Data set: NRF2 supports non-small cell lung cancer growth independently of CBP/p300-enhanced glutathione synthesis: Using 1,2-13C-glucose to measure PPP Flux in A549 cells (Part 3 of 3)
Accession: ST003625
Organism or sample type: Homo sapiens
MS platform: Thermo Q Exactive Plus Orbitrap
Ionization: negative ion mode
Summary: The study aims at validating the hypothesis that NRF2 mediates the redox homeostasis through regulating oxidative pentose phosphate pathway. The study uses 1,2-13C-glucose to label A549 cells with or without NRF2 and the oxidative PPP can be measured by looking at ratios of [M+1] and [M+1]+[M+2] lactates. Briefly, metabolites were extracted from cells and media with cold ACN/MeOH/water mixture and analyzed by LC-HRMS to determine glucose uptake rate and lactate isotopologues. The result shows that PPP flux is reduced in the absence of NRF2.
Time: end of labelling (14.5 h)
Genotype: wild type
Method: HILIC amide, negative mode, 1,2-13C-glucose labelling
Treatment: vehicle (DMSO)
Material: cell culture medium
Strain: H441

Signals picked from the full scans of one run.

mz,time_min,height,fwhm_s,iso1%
364.549,4.57,1.5e5,2,-
116.923,4.57,1.3e5,2,-
265.042,4.57,1.2e5,7,-
125.899,4.58,2.7e5,3,-
174.933,4.58,1.5e5,13,-
362.398,4.58,4.3e5,11,-
372.068,4.58,1.4e5,2,-
124.990,4.58,1.3e5,7,-
407.416,4.58,2.2e5,11,-
414.409,4.58,1.6e5,2,-
557.593,4.58,1.1e5,3,-
141.070,4.58,1.1e5,7,-
249.099,4.58,1.1e5,5,-
103.002,4.59,1.8e5,22,-
116.968,4.59,1.7e5,5,-
278.042,4.59,1.2e5,6,-
271.547,4.59,1.0e5,4,-
135.944,4.59,9.2e5,4,-
574.107,4.59,9.0e4,5,-
78.958,4.60,5.2e5,37,-
99.924,4.60,2.9e5,14,-
378.567,4.60,8.5e4,9,-
169.876,4.61,2.5e5,2,-
115.919,4.61,2.9e5,52,-
611.125,4.62,1.6e5,5,-
194.896,4.62,9.8e4,3,-
311.020,4.63,4.5e5,26,-
169.876,4.63,2.4e5,1,-
61.985,4.63,1.9e5,7,-
94.979,4.63,1.2e6,13,-
407.081,4.63,2.9e5,10,-
343.561,4.63,2.3e5,1,-
387.036,4.63,2.1e5,5,-
187.045,4.63,9.6e4,6,-
118.926,4.64,6.7e5,54,-
244.357,4.64,6.5e5,6,41
321.566,4.64,1.5e5,6,-
364.549,4.64,1.3e5,9,-
505.089,4.64,1.3e5,5,-
234.958,4.64,1.2e5,23,-
176.842,4.64,1.2e5,26,-
116.933,4.64,4.0e5,4,-
210.900,4.64,2.0e5,62,-
116.923,4.64,1.8e5,8,-
277.576,4.64,1.5e5,2,-
184.714,4.64,1.4e5,6,-
222.366,4.64,1.2e5,7,-
557.592,4.64,8.8e4,2,-
228.370,4.65,8.8e5,7,48
237.030,4.65,8.4e5,7,46
351.860,4.65,1.8e5,6,-
321.064,4.65,3.9e5,6,-
125.899,4.65,2.1e5,3,-
136.891,4.65,1.3e5,12,-
229.694,4.65,1.3e5,6,-
189.040,4.65,1.2e5,25,-
128.034,4.65,1.1e5,18,-
392.908,4.65,1.1e5,13,-
287.794,4.65,9.4e4,4,-
387.538,4.65,9.2e4,6,-
325.311,4.65,9.1e4,16,-
213.706,4.66,3.8e5,5,-
384.032,4.66,1.5e5,4,-
165.050,4.66,9.9e4,5,-
121.040,4.66,9.9e4,18,-
163.024,4.66,9.9e4,3,-
193.035,4.66,9.4e4,21,-
376.547,4.66,9.7e5,6,-
112.954,4.66,7.3e5,77,-
377.403,4.66,4.1e5,6,-
209.040,4.66,3.2e5,4,-
731.115,4.66,2.0e5,6,-
576.596,4.66,1.6e5,2,-
290.894,4.66,1.5e5,10,-
267.030,4.66,1.2e5,4,-
611.627,4.66,8.5e4,2,-
384.061,4.67,4.5e5,8,-
199.043,4.67,2.8e5,5,47
255.079,4.67,2.5e5,3,-
368.058,4.67,2.1e5,4,42
282.298,4.67,2.0e5,7,-
245.036,4.67,1.7e5,4,36
154.994,4.67,1.6e5,20,-
235.697,4.67,1.3e5,6,-
137.026,4.67,9.6e4,10,-
288.045,4.67,8.9e4,3,-
370.060,4.67,8.6e4,4,-
295.018,4.67,2.2e5,5,50
269.026,4.67,2.1e5,3,-
414.038,4.67,1.3e5,5,-
154.938,4.67,1.0e5,16,-
312.023,4.67,9.4e4,22,-
196.902,4.67,5.4e5,65,-
99.924,4.67,2.7e5,17,-
240.870,4.67,1.5e5,7,-
198.982,4.67,1.4e5,6,-
248.845,4.67,1.1e5,6,-
229.039,4.67,1.0e5,7,-
276.342,4.67,9.5e4,4,-
209.542,4.67,8.8e4,5,-
277.074,4.68,3.8e5,7,-
566.106,4.68,3.7e5,7,41
384.396,4.68,3.4e5,5,39
237.699,4.68,1.3e5,3,-
367.059,4.68,1.1e5,4,-
110.035,4.68,9.1e4,23,-
377.069,4.68,1.1e6,7,-
184.380,4.68,3.7e5,9,-
169.876,4.68,2.9e5,1,-
217.011,4.68,2.1e5,34,-
255.685,4.68,1.6e5,8,-
373.051,4.68,1.2e5,4,-
143.020,4.68,1.2e5,5,-
197.055,4.68,1.0e5,6,-
347.044,4.68,9.8e4,7,-
166.022,4.69,2.1e5,90,-
276.940,4.69,1.2e5,19,-
238.950,4.69,1.1e5,45,-
407.750,4.69,1.6e5,6,-
378.814,4.69,1.4e5,11,-
414.409,4.69,8.9e4,3,-
377.737,4.70,1.7e5,1,-
116.968,4.70,1.6e5,3,-
125.899,4.70,2.1e5,3,-
249.100,4.70,1.0e5,5,-
141.070,4.70,9.1e4,5,-
211.170,4.70,8.4e4,4,-
192.911,4.71,7.7e5,64,-
246.936,4.71,9.5e4,18,-
504.759,4.71,8.5e4,2,-
378.720,4.71,8.3e4,3,-
135.944,4.71,1.1e6,7,-
565.605,4.71,5.1e5,7,-
428.837,4.71,1.0e5,16,-
350.860,4.71,4.9e5,52,-
125.899,4.72,2.5e5,3,-
376.390,4.72,1.4e5,9,-
297.280,4.72,8.9e4,18,-
214.968,4.72,8.8e4,5,-
114.933,4.73,1.2e6,85,-
270.889,4.73,1.9e5,29,-
382.574,4.73,1.7e5,3,-
248.847,4.73,1.1e5,5,-
95.951,4.73,8.2e5,29,-
273.883,4.73,6.3e5,51,-
174.946,4.73,5.6e5,61,-
274.880,4.73,2.9e5,43,-
372.559,4.73,2.4e5,6,53
378.564,4.73,2.3e5,2,-
447.083,4.73,9.1e4,6,-
362.071,4.74,1.0e5,9,-
137.985,4.74,9.8e4,24,-
95.024,4.74,9.5e4,14,-
249.100,4.74,9.8e4,9,-
155.064,4.74,8.5e4,2,-
378.386,4.75,1.2e5,3,-
141.070,4.75,8.6e4,9,-
135.944,4.75,1.2e6,5,-
516.096,4.75,1.1e5,6,-
292.033,4.75,1.0e5,2,-
137.026,4.75,9.5e4,13,-
505.422,4.76,1.5e5,1,-
414.409,4.76,1.1e5,2,-
197.154,4.76,8.8e4,6,-
293.891,4.76,8.4e4,9,-
116.933,4.76,4.5e5,2,-
196.909,4.76,1.9e5,49,-
116.969,4.76,1.6e5,1,-
116.887,4.76,1.4e5,4,-
133.013,4.77,3.8e5,46,-
125.899,4.77,2.1e5,4,-
505.756,4.78,9.7e4,2,-
120.020,4.78,1.1e6,3,-
352.858,4.78,1.0e5,9,-
376.724,4.79,9.9e4,4,-
142.015,4.79,1.0e6,9,-
271.547,4.79,1.9e5,9,-
155.007,4.79,9.9e4,7,-
109.039,4.79,8.8e4,9,-
378.065,4.80,4.5e5,9,-
116.933,4.80,4.2e5,2,-
379.065,4.80,2.8e5,1,-
573.604,4.80,9.6e4,2,-
169.876,4.80,3.1e5,8,-
62.003,4.80,2.1e5,5,-
293.786,4.80,1.4e5,6,-
278.042,4.80,1.4e5,4,-
155.063,4.80,9.0e4,7,-
288.542,4.81,2.6e5,7,-
382.066,4.81,2.4e5,6,-
348.070,4.81,1.3e5,7,-
292.034,4.81,1.0e5,8,-
288.291,4.81,6.4e5,8,-
283.788,4.81,1.7e5,2,-
566.598,4.82,6.8e5,8,39
577.088,4.82,1.6e5,9,-
271.798,4.82,1.3e5,6,-
496.761,4.82,1.2e5,2,-
456.995,4.82,9.0e4,2,-
283.537,4.82,3.4e5,1,31
